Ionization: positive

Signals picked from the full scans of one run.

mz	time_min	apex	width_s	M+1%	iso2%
929.079	2.60	7.7e3	2	-	-
627.668	2.60	7.7e3	3	-	-
958.077	2.60	7.6e3	2	-	-
621.074	2.60	7.4e3	3	-	-
931.866	2.60	7.4e3	2	-	-
929.271	2.60	7.3e3	2	-	-
957.877	2.60	7.2e3	2	-	-
939.668	2.60	7.1e3	2	-	-
774.731	2.60	7.0e3	2	-	-
643.049	2.60	6.6e3	2	-	-
699.648	2.60	6.6e3	2	-	-
538.577	2.60	6.6e3	2	-	-
798.071	2.60	6.4e3	3	204	-
695.505	2.60	6.3e3	2	-	-
783.710	2.60	6.0e3	2	-	-
699.510	2.60	5.9e3	2	-	-
699.793	2.60	5.8e3	2	-	-
684.775	2.60	5.6e3	2	-	-
711.803	2.60	5.6e3	3	-	-
538.140	2.60	5.5e3	2	-	-
514.278	2.60	5.4e3	2	-	-
928.871	2.60	5.3e3	3	-	-
711.940	2.60	5.3e3	3	-	-
676.637	2.60	5.1e3	3	-	-
621.818	2.60	5.1e3	3	-	-
666.776	2.60	5.1e3	2	-	-
753.598	2.60	5.0e3	3	-	-
936.667	2.60	5.0e3	2	-	-
713.660	2.60	4.9e3	3	-	-
712.084	2.60	4.8e3	3	-	-
679.922	2.60	4.7e3	3	-	-
780.722	2.60	4.6e3	2	-	-
705.649	2.60	4.5e3	3	-	-
664.050	2.60	4.4e3	2	-	-
663.910	2.60	4.3e3	2	-	-
993.103	2.60	4.3e3	2	-	-
587.183	2.61	3.7e4	2	-	-
828.421	2.61	3.5e4	2	-	-
710.364	2.61	3.3e4	2	-	-
642.624	2.61	3.1e4	2	-	-
749.392	2.61	3.1e4	2	70	-
587.311	2.61	3.0e4	2	-	-
642.339	2.61	3.0e4	2	-	-
671.348	2.61	2.9e4	2	-	-
678.781	2.61	2.8e4	2	44	-
594.565	2.61	2.5e4	3	-	-
783.072	2.61	2.3e4	2	-	-
642.769	2.61	2.2e4	2	-	-
670.636	2.61	2.2e4	2	40	-
621.450	2.61	2.1e4	2	-	-
709.652	2.61	2.1e4	2	38	19
621.328	2.61	2.1e4	3	-	-
666.339	2.61	2.1e4	2	-	-
666.055	2.61	2.1e4	2	-	-
749.722	2.61	2.0e4	2	-	-
939.086	2.61	1.9e4	2	-	-
562.295	2.61	1.9e4	2	-	-
938.887	2.61	1.8e4	2	-	-
671.494	2.61	1.6e4	2	-	-
621.195	2.61	1.6e4	2	68	-
562.420	2.61	1.6e4	2	-	-
621.575	2.61	1.5e4	2	-	-
950.089	2.61	1.5e4	2	36	-
827.754	2.61	1.5e4	2	66	-
642.913	2.61	1.4e4	3	-	-
938.688	2.61	1.4e4	3	-	-
783.228	2.61	1.4e4	3	-	-
993.505	2.61	1.4e4	2	-	-
666.485	2.61	1.3e4	3	-	-
993.704	2.61	1.3e4	2	-	-
939.285	2.61	1.2e4	2	-	-
899.073	2.61	1.2e4	2	-	-
788.898	2.61	1.1e4	2	-	-
666.626	2.61	1.1e4	2	-	-
798.231	2.61	1.1e4	2	114	-
594.060	2.61	1.1e4	2	-	-
586.934	2.61	1.0e4	2	-	-
993.906	2.61	9.9e3	2	-	-
715.368	2.61	9.8e3	3	-	-
834.413	2.61	9.7e3	2	88	-
665.910	2.61	8.8e3	2	-	-
789.230	2.61	7.6e3	2	-	-
587.684	2.61	7.5e3	2	-	-
940.055	2.61	7.2e3	2	-	-
792.906	2.61	7.0e3	3	-	-
899.464	2.61	7.0e3	2	-	-
658.834	2.61	6.8e3	2	62	-
697.502	2.61	6.6e3	2	-	-
697.361	2.61	6.1e3	2	-	-
946.475	2.61	6.1e3	2	-	-
705.936	2.61	5.9e3	2	-	-
957.679	2.61	5.9e3	2	43	-
755.716	2.61	5.9e3	2	-	-
705.795	2.61	5.9e3	3	-	-
811.081	2.61	5.8e3	2	-	-
994.101	2.61	5.7e3	2	-	-
958.282	2.61	5.6e3	2	-	-
940.255	2.61	5.6e3	2	-	-
551.290	2.61	5.5e3	2	54	-
695.075	2.61	5.3e3	2	-	-
779.557	2.61	5.2e3	2	63	-
684.922	2.61	5.2e3	1	-	-
818.752	2.61	5.0e3	2	-	-
938.482	2.61	4.8e3	2	-	-
697.793	2.61	4.7e3	2	-	-
755.548	2.61	4.7e3	1	107	-
218.974	2.61	4.5e3	7	-	-
804.901	2.61	4.5e3	2	-	-
898.667	2.61	4.4e3	1	88	-
705.363	2.61	4.3e3	3	-	-
749.223	2.61	2.5e4	2	113	-
448.189	2.61	2.3e4	2	-	-
562.175	2.61	1.5e4	2	59	-
642.195	2.61	1.4e4	2	-	-
562.549	2.61	1.1e4	3	-	-
671.774	2.61	9.6e3	2	-	-
899.263	2.61	9.4e3	2	-	-
898.869	2.61	8.9e3	2	-	-
676.493	2.61	8.2e3	2	-	-
939.474	2.61	6.9e3	2	-	-
715.512	2.61	6.7e3	3	-	-
236.999	2.61	5.6e3	25	-	-
813.586	2.61	5.6e3	1	-	-
715.213	2.61	5.3e3	1	-	-
452.731	2.61	4.5e3	3	-	-
642.483	2.62	2.9e4	3	-	-
749.061	2.62	9.6e3	3	55	-
448.857	2.62	5.6e3	2	-	-
697.646	2.62	4.6e3	2	-	-
460.837	2.62	4.4e3	2	-	-
672.288	2.62	4.3e3	3	-	-
442.592	2.62	6.5e3	2	-	-
383.897	2.63	2.2e4	2	61	-
575.341	2.63	1.5e4	2	22	-
456.848	2.63	1.0e4	2	-	-
608.311	2.63	7.6e3	2	63	-
570.807	2.63	6.2e3	2	-	-
290.945	2.63	5.4e3	74	-	-
574.496	2.63	5.2e3	2	-	-
634.322	2.63	5.2e3	2	-	-
574.698	2.63	4.4e3	2	-	-
565.930	2.63	2.0e4	3	-	-
754.229	2.63	1.8e4	2	70	-
646.916	2.63	1.4e4	2	-	-
677.640	2.63	1.2e4	2	-	-
507.941	2.63	1.0e4	3	79	-
456.648	2.63	8.0e3	2	-	-
593.066	2.63	7.3e3	2	-	-
904.876	2.63	6.8e3	2	-	-
476.242	2.63	6.7e3	1	-	-
904.683	2.63	5.3e3	2	-	-
475.989	2.63	5.3e3	2	-	-
677.927	2.63	5.0e3	2	-	-
570.550	2.63	4.5e3	2	-	-
646.630	2.64	2.3e4	2	-	-
646.772	2.64	2.2e4	2	-	-
566.056	2.64	1.9e4	2	-	-
646.486	2.64	1.9e4	2	-	-
565.803	2.64	1.5e4	2	59	-
754.066	2.64	1.4e4	2	108	-
677.501	2.64	1.4e4	3	-	-
320.126	2.64	1.4e4	2	-	-
508.103	2.64	1.2e4	3	-	-
566.175	2.64	1.2e4	2	-	-
677.352	2.64	1.1e4	3	-	-
609.321	2.64	9.6e3	2	-	-
790.241	2.64	9.5e3	2	-	-
790.416	2.64	9.0e3	2	-	-
646.343	2.64	8.5e3	2	-	-
647.060	2.64	8.5e3	2	-	-
592.942	2.64	8.3e3	2	-	-
507.769	2.64	8.2e3	2	101	-
435.661	2.64	6.8e3	2	-	-
565.678	2.64	6.6e3	2	-	-
593.190	2.64	6.5e3	2	-	-
790.578	2.64	6.2e3	2	-	-
592.809	2.64	6.2e3	2	51	-
753.894	2.64	5.4e3	2	75	-
677.209	2.64	4.5e3	2	-	-
246.170	2.64	1.1e4	3	-	-
390.802	2.64	1.1e4	2	-	-
391.004	2.64	8.0e3	2	-	-
609.519	2.64	6.3e3	2	-	-
725.902	2.64	5.1e3	2	-	-
435.372	2.64	4.7e3	2	-	-
609.720	2.64	4.5e3	1	-	-
390.607	2.65	1.2e4	2	-	-
488.252	2.65	8.1e3	2	-	-
483.939	2.65	5.9e3	2	-	-
325.836	2.65	5.5e3	2	-	-
488.500	2.65	4.4e3	2	-	-
273.955	2.65	6.1e3	8	-	-
118.064	2.65	5.9e3	5	-	-
360.211	2.65	5.8e3	2	-	-
706.532	2.65	5.6e3	1	-	-
706.369	2.65	5.5e3	2	75	-
495.266	2.65	5.2e3	3	-	-
393.208	2.66	3.3e4	2	15	-
388.253	2.66	2.3e4	2	18	-
593.907	2.66	1.4e4	2	-	-
